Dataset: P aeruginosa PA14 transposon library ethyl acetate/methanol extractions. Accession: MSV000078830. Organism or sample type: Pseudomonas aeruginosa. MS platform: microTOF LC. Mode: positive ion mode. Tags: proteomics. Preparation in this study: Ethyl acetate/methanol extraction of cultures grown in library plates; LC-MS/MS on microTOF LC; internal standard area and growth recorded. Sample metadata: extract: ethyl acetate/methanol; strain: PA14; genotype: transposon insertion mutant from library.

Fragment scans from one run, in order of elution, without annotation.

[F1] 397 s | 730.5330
685.436 <48>; 686.442 <100>; 687.442 <38>; 691.068 <5>

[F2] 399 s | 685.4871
133.085 <35>; 166.097 <38>; 177.109 <34>; 294.155 <33>
307.108 <38>; 328.092 <39>; 368.358 <26>; 384.171 <25>
401.963 <27>; 415.286 <24>; 439.201 <37>; 440.187 <30>
495.250 <54>; 496.314 <29>; 497.280 <28>; 552.327 <100>
608.407 <37>; 683.530 <26>

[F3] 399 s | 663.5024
177.118 <5>; 210.118 <4>; 251.038 <7>; 307.117 <5>
327.083 <9>; 383.142 <47>; 439.206 <56>; 440.205 <15>
495.267 <100>; 496.274 <27>; 497.263 <6>; 551.332 <59>
552.332 <30>; 553.328 <5>; 607.392 <29>; 608.398 <14>

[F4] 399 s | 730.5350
624.024 <4>; 685.432 <54>; 686.440 <100>; 687.445 <46>
688.443 <22>

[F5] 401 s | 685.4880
133.092 <60>; 144.083 <100>; 146.103 <44>; 239.156 <40>
377.232 <65>; 432.956 <33>; 497.270 <100>; 551.400 <60>
552.333 <30>; 553.303 <58>; 609.509 <39>; 650.413 <51>
657.356 <42>; 671.189 <49>; 682.948 <46>

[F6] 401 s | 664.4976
147.121 <4>; 251.060 <4>; 307.111 <6>; 327.087 <8>
383.143 <32>; 384.155 <11>; 439.207 <80>; 440.211 <27>
441.198 <4>; 495.269 <100>; 496.273 <33>; 497.281 <7>
551.331 <95>; 552.336 <36>; 553.328 <4>; 607.391 <45>
608.399 <16>; 609.394 <4>

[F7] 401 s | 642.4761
89.062 <100>; 107.077 <63>; 135.100 <93>; 283.264 <100>
506.263 <67>; 517.323 <83>; 571.457 <70>

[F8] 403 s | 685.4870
166.089 <41>; 231.121 <66>; 354.302 <100>; 355.312 <37>
383.160 <91>; 439.212 <51>; 458.468 <49>; 466.322 <76>
497.303 <49>; 498.276 <53>; 553.422 <42>; 595.350 <64>
595.801 <39>; 605.424 <78>; 610.437 <39>; 620.415 <49>
665.470 <39>; 682.847 <37>

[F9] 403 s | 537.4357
223.120 <57>; 260.173 <57>; 303.278 <75>; 360.037 <100>
360.836 <57>; 363.262 <57>; 472.661 <63>; 475.215 <55>
535.338 <63>

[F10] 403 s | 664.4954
166.089 <5>; 327.079 <8>; 383.144 <49>; 384.152 <9>
439.206 <59>; 440.206 <20>; 495.267 <100>; 496.271 <28>
497.270 <7>; 551.331 <73>; 552.335 <36>; 553.346 <4>
576.159 <4>; 579.837 <5>; 607.395 <33>; 608.398 <19>

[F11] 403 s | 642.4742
81.962 <75>; 98.105 <69>; 133.092 <75>; 166.089 <61>
267.188 <61>; 286.210 <100>; 340.369 <75>; 386.875 <53>
419.258 <75>; 499.330 <69>; 537.397 <58>; 538.410 <58>

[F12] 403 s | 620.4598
144.075 <40>; 146.102 <83>; 166.097 <100>; 177.114 <60>
210.118 <71>; 222.958 <52>; 224.951 <40>; 240.963 <90>
242.956 <87>; 251.141 <44>; 375.204 <69>; 409.157 <52>
428.919 <44>; 455.212 <60>; 577.332 <58>; 608.392 <44>
610.311 <50>; 617.472 <46>

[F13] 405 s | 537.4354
258.169 <37>; 260.164 <100>; 353.307 <57>; 369.206 <35>
370.182 <39>; 511.105 <75>; 531.876 <41>; 534.300 <33>
534.596 <25>; 535.061 <43>

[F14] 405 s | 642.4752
133.089 <76>; 144.075 <50>; 166.089 <48>; 216.917 <54>
223.147 <64>; 243.124 <62>; 283.270 <76>; 286.182 <94>
288.194 <80>; 349.174 <76>; 377.218 <46>; 421.243 <88>
435.238 <50>; 472.327 <48>; 483.391 <54>; 537.388 <54>
576.892 <100>; 628.505 <48>

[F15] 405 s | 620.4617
134.094 <30>; 160.970 <25>; 210.127 <28>; 222.947 <40>
240.960 <100>; 241.958 <21>; 242.964 <42>; 251.150 <28>
286.174 <33>; 377.290 <31>; 409.146 <81>; 537.399 <60>
577.333 <59>; 578.332 <61>; 579.339 <99>; 614.347 <22>
617.559 <26>; 618.430 <25>

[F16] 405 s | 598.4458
159.075 <16>; 160.081 <12>; 177.109 <41>; 298.324 <12>
320.909 <23>; 456.353 <14>; 469.284 <12>; 479.232 <16>
498.294 <11>; 499.414 <19>; 555.401 <12>; 596.286 <100>

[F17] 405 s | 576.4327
89.014 <36>; 117.088 <49>; 118.014 <50>; 168.943 <47>
170.946 <35>; 177.109 <38>; 203.118 <34>; 240.962 <81>
286.185 <41>; 304.199 <58>; 361.138 <39>; 372.786 <36>
409.146 <46>; 421.243 <49>; 446.200 <43>; 481.249 <36>
543.266 <100>; 569.369 <35>

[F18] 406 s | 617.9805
73.070 <29>; 89.062 <28>; 177.112 <29>; 188.099 <43>
188.991 <32>; 240.952 <100>; 242.958 <68>; 286.179 <27>
287.189 <29>; 289.169 <34>; 310.322 <29>; 402.461 <38>
409.146 <71>; 435.238 <25>; 576.892 <27>; 577.331 <81>
579.343 <53>; 613.345 <25>

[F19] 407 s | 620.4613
131.070 <23>; 175.105 <20>; 177.110 <41>; 188.108 <25>
240.960 <100>; 242.965 <68>; 362.813 <21>; 409.152 <34>
410.150 <27>; 411.144 <35>; 422.253 <21>; 466.941 <36>
537.405 <42>; 554.863 <27>; 576.884 <29>; 577.330 <86>
578.335 <34>; 614.381 <25>

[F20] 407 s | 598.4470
89.065 <15>; 133.085 <20>; 144.081 <19>; 158.899 <16>
166.089 <24>; 177.110 <13>; 221.144 <13>; 312.212 <16>
326.162 <21>; 352.279 <15>; 393.207 <14>; 422.239 <14>
442.316 <15>; 451.060 <21>; 477.914 <14>; 552.193 <22>
595.397 <13>; 596.295 <100>

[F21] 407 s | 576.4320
89.062 <83>; 124.087 <100>; 131.078 <56>; 144.083 <65>
168.935 <54>; 188.108 <56>; 240.956 <65>; 287.147 <52>
305.079 <56>; 309.190 <60>; 341.158 <71>; 377.200 <77>
409.157 <62>; 431.140 <56>; 485.342 <56>; 513.560 <75>
527.380 <52>; 530.306 <79>

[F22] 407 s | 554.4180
144.083 <100>; 177.118 <59>; 201.107 <91>; 267.168 <41>
270.072 <83>; 288.195 <63>; 302.158 <48>; 352.937 <63>
377.232 <48>; 551.627 <41>

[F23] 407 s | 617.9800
89.062 <28>; 166.097 <63>; 177.110 <30>; 222.948 <24>
225.956 <26>; 240.963 <91>; 241.973 <47>; 285.184 <36>
331.165 <30>; 333.198 <26>; 400.164 <27>; 409.143 <77>
424.193 <35>; 428.299 <27>; 439.372 <33>; 577.337 <99>
578.343 <49>; 579.332 <100>

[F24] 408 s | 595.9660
73.033 <42>; 80.955 <42>; 85.107 <47>; 97.104 <54>
177.120 <51>; 199.096 <35>; 210.118 <70>; 314.197 <39>
331.189 <33>; 333.187 <42>; 340.781 <58>; 363.177 <51>
377.213 <93>; 382.300 <35>; 497.281 <100>; 502.340 <77>
537.390 <79>; 561.595 <70>

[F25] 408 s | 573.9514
84.046 <82>; 124.087 <70>; 145.079 <84>; 166.097 <84>
175.949 <84>; 203.146 <66>; 236.051 <68>; 307.287 <100>
333.187 <100>; 347.177 <66>; 348.187 <59>; 368.150 <73>
384.209 <77>; 399.285 <64>; 445.190 <59>; 531.308 <66>
537.301 <84>; 544.283 <93>

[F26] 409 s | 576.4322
87.047 <57>; 89.062 <55>; 116.022 <64>; 161.035 <59>
166.094 <57>; 179.109 <68>; 199.096 <52>; 289.105 <61>
299.060 <61>; 377.219 <68>; 399.260 <54>; 403.222 <62>
409.138 <71>; 417.212 <95>; 445.201 <100>; 529.720 <68>
543.279 <79>; 556.306 <54>

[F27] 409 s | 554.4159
85.107 <63>; 133.096 <79>; 172.123 <47>; 177.118 <51>
193.107 <86>; 225.066 <47>; 261.138 <58>; 312.190 <58>
329.301 <67>; 370.147 <49>; 393.195 <44>; 399.272 <51>
427.324 <60>; 466.363 <54>; 519.398 <65>; 522.788 <51>
525.284 <56>; 551.391 <100>

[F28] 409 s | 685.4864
200.944 <57>; 259.195 <66>; 422.240 <86>; 496.153 <46>
496.263 <100>; 497.281 <63>; 532.422 <91>; 683.648 <54>

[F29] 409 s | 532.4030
80.063 <100>; 107.084 <75>; 127.037 <62>; 177.135 <92>
232.101 <52>; 288.066 <60>; 289.019 <62>; 529.398 <37>

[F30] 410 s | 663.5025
147.115 <10>; 266.262 <5>; 307.113 <6>; 327.079 <11>
346.263 <5>; 383.140 <36>; 384.151 <8>; 439.206 <81>
440.218 <7>; 495.266 <95>; 496.271 <36>; 497.271 <9>
551.330 <100>; 551.531 <8>; 552.330 <21>; 607.395 <47>
608.392 <26>; 632.317 <5>

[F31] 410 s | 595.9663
144.076 <100>; 177.059 <59>; 283.265 <54>; 309.122 <39>
393.220 <65>; 406.257 <59>; 419.220 <41>; 423.118 <59>
437.237 <46>; 441.232 <52>; 457.377 <63>; 498.277 <61>
499.359 <65>; 537.414 <43>; 538.499 <65>; 542.575 <48>

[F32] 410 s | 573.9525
89.056 <62>; 116.022 <100>; 240.961 <76>; 243.125 <50>
263.730 <50>; 305.086 <64>; 348.187 <50>; 349.187 <56>
359.155 <44>; 401.390 <68>; 425.310 <46>; 445.206 <62>
483.323 <52>; 486.453 <50>; 503.498 <62>; 543.279 <100>
544.284 <64>; 550.936 <64>

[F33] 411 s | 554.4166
188.108 <97>; 288.185 <58>; 298.358 <61>; 302.191 <55>
332.199 <68>; 333.187 <76>; 375.748 <71>; 377.220 <63>
394.371 <87>; 399.375 <58>; 413.280 <79>; 417.316 <58>
418.868 <100>; 463.251 <82>; 486.355 <61>; 510.359 <61>
551.332 <50>; 552.341 <55>

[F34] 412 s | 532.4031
105.010 <54>; 143.014 <100>; 144.022 <82>; 175.097 <74>
185.842 <56>; 240.153 <59>; 255.178 <54>; 276.172 <59>
286.187 <69>; 287.190 <62>; 377.232 <51>; 391.213 <56>
471.042 <77>; 487.311 <80>; 529.999 <59>; 530.410 <85>

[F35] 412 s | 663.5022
327.082 <8>; 383.140 <26>; 384.145 <7>; 439.206 <50>
440.210 <13>; 495.269 <100>; 496.270 <20>; 551.332 <52>
552.335 <24>; 607.397 <25>; 608.406 <5>; 609.402 <4>

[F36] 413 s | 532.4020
89.015 <69>; 89.067 <83>; 133.093 <52>; 143.022 <81>
166.098 <100>; 231.209 <85>; 243.112 <63>; 302.181 <58>
325.300 <48>; 361.165 <46>; 377.221 <65>; 399.210 <60>
473.398 <81>; 493.155 <52>; 511.541 <58>; 525.285 <58>
526.294 <56>; 530.407 <44>

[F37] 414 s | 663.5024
251.059 <7>; 307.031 <6>; 327.080 <9>; 363.174 <5>
383.141 <27>; 384.151 <7>; 439.206 <60>; 440.211 <15>
495.266 <100>; 496.272 <25>; 551.335 <72>; 552.340 <19>
553.326 <5>; 586.211 <5>; 607.396 <25>; 608.413 <11>

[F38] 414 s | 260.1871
146.067 <45>; 147.073 <18>; 149.069 <29>; 159.068 <26>
170.106 <19>; 172.079 <25>; 175.068 <100>; 176.065 <12>
183.064 <26>; 186.060 <16>; 188.075 <19>; 189.089 <25>
242.153 <24>

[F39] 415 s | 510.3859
122.101 <78>; 143.022 <64>; 219.206 <61>; 233.153 <100>
240.134 <81>; 260.008 <64>; 260.183 <92>; 331.214 <56>
350.309 <64>; 355.350 <53>; 357.239 <67>; 379.391 <67>
427.313 <53>; 467.358 <75>; 506.380 <61>; 507.540 <69>

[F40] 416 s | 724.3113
667.214 <7>; 669.207 <4>; 683.233 <46>; 684.240 <12>
685.235 <22>; 685.440 <100>; 686.444 <24>

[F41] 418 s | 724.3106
359.053 <5>; 607.397 <4>; 683.234 <31>; 684.249 <11>
685.238 <17>; 685.447 <100>; 686.244 <6>; 686.443 <29>

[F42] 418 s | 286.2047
146.056 <18>; 147.069 <17>; 174.071 <20>; 175.068 <63>
183.073 <18>; 185.080 <23>; 186.061 <100>; 187.068 <13>
188.080 <63>; 199.098 <12>; 200.115 <14>; 202.100 <16>
214.150 <11>; 226.122 <19>; 272.195 <19>; 284.328 <11>

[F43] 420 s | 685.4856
140.155 <7>; 173.079 <6>; 223.111 <7>; 279.115 <6>
289.183 <7>; 348.189 <7>; 360.173 <8>; 369.352 <8>
413.269 <10>; 438.160 <8>; 495.286 <6>; 496.266 <13>
552.347 <7>; 614.132 <10>; 626.499 <16>; 643.301 <100>
644.298 <48>; 645.307 <6>

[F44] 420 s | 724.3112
351.061 <6>; 359.055 <8>; 400.099 <4>; 433.123 <5>
549.219 <9>; 551.343 <5>; 627.176 <5>; 667.196 <10>
683.230 <64>; 684.244 <34>; 685.238 <28>; 685.440 <100>
686.241 <9>; 686.441 <23>

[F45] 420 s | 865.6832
87.047 <54>; 199.143 <59>; 202.085 <52>; 204.111 <48>
205.118 <65>; 216.932 <70>; 241.192 <80>; 244.175 <100>
284.186 <83>; 286.163 <48>; 369.364 <52>; 471.113 <59>
496.304 <72>; 530.456 <59>; 536.345 <48>; 537.404 <91>
555.377 <61>; 838.589 <50>

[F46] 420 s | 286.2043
93.065 <7>; 116.050 <9>; 146.063 <23>; 147.068 <5>
159.075 <14>; 161.060 <6>; 174.062 <6>; 175.067 <60>
184.092 <5>; 186.059 <100>; 187.070 <6>; 188.071 <23>
199.061 <8>; 200.085 <6>; 201.081 <6>; 202.085 <7>
226.121 <6>; 232.093 <7>

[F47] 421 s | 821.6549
123.124 <41>; 160.075 <32>; 162.114 <35>; 217.116 <32>
226.965 <32>; 229.141 <42>; 253.289 <32>; 288.208 <38>
303.191 <53>; 305.181 <33>; 371.167 <36>; 481.267 <31>
488.335 <40>; 537.395 <49>; 539.301 <37>; 685.435 <100>
728.910 <55>; 735.585 <44>

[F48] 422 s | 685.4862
117.096 <56>; 173.083 <81>; 261.169 <85>; 286.154 <65>
286.682 <48>; 287.017 <50>; 288.195 <60>; 314.220 <77>
326.311 <56>; 351.250 <56>; 415.222 <50>; 496.268 <79>
643.292 <100>; 644.293 <54>; 645.350 <71>; 646.289 <58>
663.351 <54>; 681.449 <50>

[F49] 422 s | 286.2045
91.058 <13>; 146.065 <35>; 159.071 <13>; 162.062 <20>
173.078 <10>; 175.070 <86>; 176.071 <18>; 177.942 <8>
184.087 <14>; 186.060 <100>; 187.057 <15>; 188.076 <47>
200.084 <12>; 201.078 <9>; 202.086 <9>; 214.097 <11>
215.100 <8>; 266.834 <8>

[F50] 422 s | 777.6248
68.071 <20>; 170.097 <33>; 192.142 <26>; 225.076 <35>
260.170 <100>; 261.179 <24>; 269.015 <33>; 339.335 <21>
381.191 <27>; 393.308 <27>; 414.197 <24>; 439.212 <27>
444.310 <38>; 510.344 <31>; 537.397 <17>; 639.517 <20>
689.527 <22>

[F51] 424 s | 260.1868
130.066 <8>; 146.066 <17>; 147.068 <32>; 159.075 <9>
161.052 <8>; 174.053 <5>; 175.066 <100>; 176.070 <22>
188.070 <21>; 189.083 <11>; 190.090 <9>; 243.175 <6>
258.161 <6>

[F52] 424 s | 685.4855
145.049 <53>; 168.017 <65>; 173.078 <100>; 261.118 <41>
288.175 <65>; 311.277 <49>; 461.162 <74>; 537.406 <61>
548.292 <51>; 552.330 <49>; 643.286 <84>; 644.303 <41>
683.449 <37>

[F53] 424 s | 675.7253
81.076 <6>; 97.109 <10>; 100.079 <8>; 114.097 <9>
121.102 <21>; 130.167 <13>; 149.178 <6>; 156.140 <6>
163.158 <6>; 254.257 <7>; 261.180 <6>; 283.287 <6>
303.307 <21>; 321.321 <22>; 338.343 <100>; 339.352 <25>
537.402 <11>; 673.384 <6>

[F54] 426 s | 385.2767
102.015 <18>; 118.979 <8>; 160.999 <43>; 162.993 <5>
273.125 <100>; 274.128 <9>; 275.118 <9>

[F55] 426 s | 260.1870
104.054 <7>; 133.070 <6>; 146.066 <29>; 147.074 <28>
157.056 <8>; 159.079 <12>; 162.054 <9>; 174.066 <6>
175.066 <100>; 176.072 <16>; 184.074 <6>; 186.094 <10>
188.074 <33>; 189.080 <5>; 202.088 <7>; 215.138 <6>
226.820 <9>; 228.141 <6>

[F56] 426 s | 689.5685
173.078 <37>; 226.955 <38>; 237.159 <24>; 242.073 <29>
248.141 <28>; 259.103 <37>; 288.196 <24>; 298.182 <38>
302.191 <36>; 346.086 <22>; 357.154 <40>; 381.454 <67>
490.313 <29>; 554.999 <46>; 685.434 <30>; 686.443 <100>
686.953 <24>; 687.435 <74>

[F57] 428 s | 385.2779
102.016 <28>; 118.979 <9>; 161.000 <61>; 162.996 <5>
273.126 <100>; 274.127 <15>; 275.120 <8>

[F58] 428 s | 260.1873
115.063 <4>; 118.077 <4>; 131.073 <8>; 144.053 <6>
146.060 <8>; 147.069 <9>; 159.072 <30>; 161.052 <6>
162.056 <6>; 172.074 <7>; 175.067 <100>; 176.072 <9>
183.072 <5>; 186.059 <20>; 188.076 <24>; 189.080 <21>
203.091 <5>; 258.170 <5>

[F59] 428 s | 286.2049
118.070 <10>; 130.073 <8>; 146.061 <27>; 147.071 <20>
159.072 <24>; 162.060 <13>; 172.077 <30>; 174.063 <22>
175.068 <91>; 176.077 <16>; 180.083 <8>; 186.060 <100>
187.063 <10>; 188.075 <58>; 198.102 <20>; 200.078 <22>
201.083 <15>; 284.142 <8>

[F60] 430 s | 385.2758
102.018 <19>; 118.978 <4>; 126.045 <4>; 160.998 <41>
273.123 <100>; 274.124 <12>; 275.114 <6>

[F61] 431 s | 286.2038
147.069 <8>; 159.070 <29>; 160.090 <7>; 172.077 <12>
173.084 <16>; 174.054 <16>; 175.067 <69>; 176.068 <13>
184.082 <10>; 186.061 <100>; 187.061 <23>; 188.079 <43>
189.078 <7>; 198.090 <8>; 201.084 <8>; 202.090 <14>
213.114 <8>; 259.144 <7>

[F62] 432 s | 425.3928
286.186 <4>; 352.303 <4>; 393.296 <6>; 407.304 <12>
409.280 <4>; 423.326 <100>

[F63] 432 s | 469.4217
83.050 <21>; 90.985 <19>; 91.065 <19>; 172.121 <100>
173.120 <18>; 199.033 <19>; 212.100 <16>; 216.148 <16>
279.902 <20>; 287.114 <19>; 288.228 <18>; 311.341 <31>
429.316 <18>; 430.320 <16>; 448.383 <24>; 466.386 <30>
467.295 <17>; 467.400 <34>

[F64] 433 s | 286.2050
133.055 <8>; 146.065 <24>; 147.070 <20>; 158.064 <6>
159.070 <13>; 162.056 <11>; 172.073 <7>; 174.058 <14>
175.068 <59>; 186.059 <100>; 188.076 <9>; 189.081 <15>
190.080 <7>; 197.122 <6>; 202.093 <12>; 261.891 <8>
270.187 <8>; 284.339 <6>

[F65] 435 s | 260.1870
129.877 <6>; 130.066 <9>; 146.059 <19>; 147.071 <23>
148.074 <6>; 159.072 <13>; 162.059 <5>; 169.085 <7>
172.082 <5>; 175.066 <100>; 176.076 <17>; 183.115 <5>
186.091 <25>; 187.099 <7>; 188.075 <23>; 234.878 <6>
245.107 <7>; 258.160 <7>

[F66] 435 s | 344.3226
148.121 <10>; 186.103 <15>; 229.149 <10>; 230.162 <13>
244.169 <25>; 245.183 <10>; 314.249 <19>; 315.265 <11>
328.268 <100>; 329.268 <25>; 330.293 <17>; 341.311 <9>
342.289 <6>

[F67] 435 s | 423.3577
218.083 <16>; 254.131 <22>; 274.195 <20>; 321.140 <23>
357.141 <19>; 376.107 <16>; 385.185 <33>; 391.269 <18>
393.271 <17>; 396.806 <21>; 402.042 <24>; 407.284 <100>
408.299 <23>

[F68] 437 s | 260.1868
119.077 <10>; 146.065 <7>; 147.072 <14>; 159.070 <28>
174.058 <6>; 175.068 <100>; 176.074 <21>; 184.092 <8>
186.062 <16>; 188.073 <22>; 189.080 <13>; 200.108 <9>
202.167 <7>; 216.103 <5>; 244.151 <5>; 245.118 <5>
248.111 <8>; 258.165 <10>

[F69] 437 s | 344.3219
146.080 <44>; 181.094 <28>; 188.083 <35>; 201.081 <28>
202.149 <41>; 240.243 <37>; 246.187 <35>; 314.248 <74>
328.265 <94>; 329.265 <100>; 330.282 <43>; 341.301 <43>

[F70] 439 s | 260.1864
104.052 <9>; 105.036 <8>; 147.074 <38>; 158.057 <14>
159.071 <32>; 162.062 <22>; 172.082 <33>; 175.067 <100>
176.071 <25>; 186.061 <32>; 188.071 <37>; 189.077 <12>
190.072 <8>; 190.837 <9>; 198.096 <12>; 202.094 <10>
245.107 <8>; 258.159 <16>

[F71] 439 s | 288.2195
146.063 <21>; 147.072 <11>; 159.073 <17>; 161.100 <8>
173.095 <8>; 175.067 <49>; 176.068 <14>; 183.055 <7>
186.064 <51>; 188.075 <28>; 189.074 <7>; 190.081 <7>
199.102 <7>; 226.139 <8>; 227.224 <8>; 230.121 <8>
286.182 <100>; 286.273 <11>

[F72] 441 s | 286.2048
144.052 <8>; 147.069 <11>; 158.096 <12>; 159.069 <14>
168.083 <12>; 172.073 <14>; 175.067 <57>; 186.060 <100>
187.052 <19>; 188.069 <29>; 192.071 <11>; 196.076 <12>
198.093 <17>; 201.079 <13>; 202.093 <21>; 215.087 <12>
225.009 <9>; 240.135 <15>

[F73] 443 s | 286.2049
143.090 <19>; 146.056 <19>; 147.067 <49>; 159.076 <23>
162.058 <39>; 175.065 <99>; 184.074 <13>; 186.057 <86>
187.079 <17>; 188.075 <100>; 200.069 <13>; 202.101 <17>
212.113 <22>; 226.129 <13>; 231.073 <19>; 241.082 <21>
258.201 <13>; 284.201 <13>

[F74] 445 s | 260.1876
131.070 <11>; 146.064 <38>; 147.075 <27>; 159.067 <19>
162.056 <19>; 173.892 <14>; 174.052 <12>; 175.070 <100>
176.073 <24>; 187.069 <10>; 188.076 <16>; 200.104 <14>
201.079 <10>; 202.093 <12>; 214.128 <11>; 217.105 <10>
258.175 <16>; 258.307 <10>
